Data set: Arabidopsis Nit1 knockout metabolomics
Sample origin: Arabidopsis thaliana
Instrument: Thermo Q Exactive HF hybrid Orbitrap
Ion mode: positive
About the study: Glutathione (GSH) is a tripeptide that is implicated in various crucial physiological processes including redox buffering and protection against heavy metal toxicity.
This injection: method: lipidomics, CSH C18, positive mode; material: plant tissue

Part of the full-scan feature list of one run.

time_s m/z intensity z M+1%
265 728.5244 9.6e5 1 47
265 187.0619 7.8e5 - -
265 694.4513 6.0e5 - -
266 228.1053 5.2e5 - -
266 599.5041 2.1e6 - -
266 782.4974 7.7e5 1 52
266 200.0740 6.7e5 - -
266 242.1209 5.2e5 - -
266 451.3579 5.1e5 1 32
267 808.5499 5.0e6 1 55
267 700.4926 3.5e6 1 47
267 693.4481 1.2e6 - -
267 698.4848 8.6e5 - -
267 717.5190 5.0e5 - -
267 404.7785 5.2e6 2 52
267 324.2173 2.5e6 - -
267 719.4636 1.7e6 1 46
267 236.1679 1.5e6 - -
267 214.0777 1.5e6 - -
267 214.0804 1.4e6 - -
267 236.0742 7.6e5 1 10
267 160.0230 4.9e5 - -
267 233.1125 4.9e5 - -
267 770.5803 2.0e6 1 41
267 563.4683 1.4e6 1 43
267 214.1021 1.0e6 - -
267 301.1411 8.5e5 - -
268 716.5152 2.4e6 - -
268 923.6006 2.0e6 1 67
268 697.4817 1.9e6 - -
268 928.5558 9.6e5 1 63
268 600.5071 8.4e5 - -
268 219.0478 7.3e5 - -
268 767.5082 4.9e5 - -
268 762.5549 2.8e6 1 46
268 160.0759 1.8e6 1 14
268 750.5301 1.4e6 1 45
268 561.4878 1.3e6 1 45
269 862.5723 4.6e6 1 52
269 531.4086 2.6e6 1 36
269 395.3314 9.2e5 1 33
269 325.2209 5.2e5 - -
270 156.1133 8.8e5 - -
270 258.0979 5.0e5 - -
270 872.6027 2.6e6 1 54
270 726.5074 2.6e6 1 46
270 906.6170 2.3e6 1 40
270 698.5015 1.5e6 1 60
270 630.5103 1.2e6 1 42
270 970.6481 1.2e6 - -
270 881.5231 9.1e5 1 68
270 912.5740 7.2e5 - -
270 585.4519 6.6e5 - -
270 543.4929 6.2e5 1 38
270 350.2547 6.0e5 - -
270 188.0550 5.5e5 - -
271 424.7939 2.1e6 2 55
271 281.1654 6.1e5 - -
271 903.4916 4.8e5 1 69
271 397.3470 3.4e6 1 29
271 786.5044 2.0e6 1 58
271 812.5816 1.7e6 1 53
271 392.2880 1.6e6 - -
271 734.5801 1.0e6 1 48
271 300.1449 9.3e5 - -
271 159.0112 7.2e5 - -
271 971.6515 6.0e5 - -
271 834.6236 5.9e5 - -
271 143.8733 5.8e5 - -
271 191.1326 5.6e5 - -
271 761.5463 5.1e5 - -
271 816.6509 4.9e5 - -
272 700.4931 1.9e6 1 46
272 444.4204 1.5e6 1 29
272 429.3732 1.2e6 1 29
272 445.3680 8.8e5 - -
272 409.3835 7.3e5 1 37
272 417.3370 7.2e5 - -
272 806.5774 6.8e5 1 58
272 878.5770 4.1e6 1 50
272 784.5560 4.0e6 1 53
272 406.7942 6.7e5 - -
272 601.5196 4.9e6 1 47
272 861.5507 2.1e6 1 44
272 163.1330 1.8e6 - -
272 938.5920 8.8e5 - -
272 366.2643 8.0e5 - -
272 403.7707 7.7e5 2 53
272 774.5633 6.5e5 1 65
272 903.5657 5.5e5 - -
273 563.4678 2.9e6 1 36
273 718.5393 1.4e6 1 37
273 772.5767 8.7e5 - -
273 571.4722 3.7e6 1 32
273 309.2425 2.9e6 1 21
273 192.1370 2.0e6 - -
273 192.3880 1.0e6 - -
273 810.5726 8.1e5 - -
273 385.3468 7.9e5 - -
273 192.3934 6.3e5 - -
274 337.2740 3.2e6 1 30
274 311.2585 1.0e6 - -
274 756.1893 2.1e6 - -
274 124.9999 9.8e5 - -
274 757.9409 8.0e5 - -
275 189.6365 2.7e6 - -
275 189.6418 1.8e6 - -
276 184.0735 3.7e6 - -
276 233.1535 2.4e6 - -
276 573.4883 3.5e6 1 42
276 233.1608 1.6e6 - -
276 233.4047 1.4e6 - -
276 196.1460 1.4e6 - -
277 937.5865 2.4e6 - -
277 304.2131 2.1e6 - -
277 776.5840 1.5e6 - -
277 786.5295 4.5e6 1 52
277 804.5534 3.4e6 1 44
278 219.0476 9.5e5 - -
278 141.0006 3.9e6 - -
278 217.0889 1.3e6 - -
279 413.8017 2.4e6 2 71
279 159.0305 9.3e5 - -
279 403.7708 7.8e5 - -
279 570.5099 4.1e6 1 48
279 826.5950 3.8e6 1 47
279 963.6056 2.2e6 1 48
279 891.5646 1.7e6 - -
279 750.5648 1.5e6 - -
279 339.2900 1.3e6 - -
279 806.5326 2.6e6 1 67
279 815.5074 9.5e5 - -
279 632.5254 8.2e5 - -
280 821.5889 2.4e6 - -
280 599.5022 1.1e6 - -
280 198.6469 4.3e6 2 13
280 198.8917 3.4e6 - -
280 777.5534 2.7e6 1 61
280 198.8976 2.3e6 - -
280 137.3694 1.6e6 - -
280 153.8719 9.2e5 - -
280 184.6290 9.0e5 - -
280 864.6560 7.7e5 - -
280 311.2586 6.8e5 - -
280 794.9872 6.4e5 - -
280 153.8754 6.0e5 - -
280 137.3727 1.0e6 - -
281 743.4848 1.9e6 - -
281 186.1353 9.3e5 - -
282 780.5545 1.2e6 - -
282 179.1388 8.4e5 - -
282 179.1435 6.9e5 - -
282 852.6099 5.4e5 - -
282 186.1403 5.2e5 - -
282 536.5051 5.2e5 - -
282 802.5448 5.1e5 - -
282 920.6301 9.7e5 1 40
282 232.1198 1.3e6 - -
282 366.2642 7.8e5 - -
282 601.5197 5.9e5 - -
283 214.1009 1.2e6 - -
283 236.0742 1.0e6 - -
283 874.6412 6.2e5 - -
283 726.5310 5.5e5 - -
283 233.1123 5.1e5 - -
283 769.5007 1.6e6 1 30
283 681.4732 1.0e6 1 49
283 206.0895 7.6e5 - -
284 736.4907 1.7e6 1 49
284 864.6203 1.1e6 1 75
284 202.1429 5.8e5 - -
284 801.6117 4.8e5 - -
284 178.6235 4.1e6 - -
284 573.4877 3.4e6 1 44
284 178.6286 2.7e6 - -
284 178.8743 1.9e6 - -
284 178.8793 1.2e6 - -
284 191.1326 6.0e5 - -
284 143.8733 5.9e5 - -
284 944.6472 5.3e5 - -
286 185.1274 3.8e6 2 13
286 569.4361 3.7e6 1 37
286 754.5388 2.7e6 1 42
286 185.1328 2.6e6 - -
286 599.5032 2.2e6 1 45
286 578.5234 1.7e6 1 17
286 185.3782 1.7e6 - -
286 706.5387 1.7e6 1 53
286 185.3835 1.2e6 - -
286 643.5293 7.4e5 1 40
286 759.5637 6.9e5 - -
286 860.6035 6.8e5 1 51
286 854.5760 2.1e6 1 58
286 989.6185 1.9e6 1 74
286 837.5501 1.0e6 - -
286 907.5596 9.2e5 1 56
286 933.6341 5.7e5 - -
286 144.1749 5.2e5 - -
287 762.5047 2.9e6 1 50
287 641.5147 1.9e6 1 42
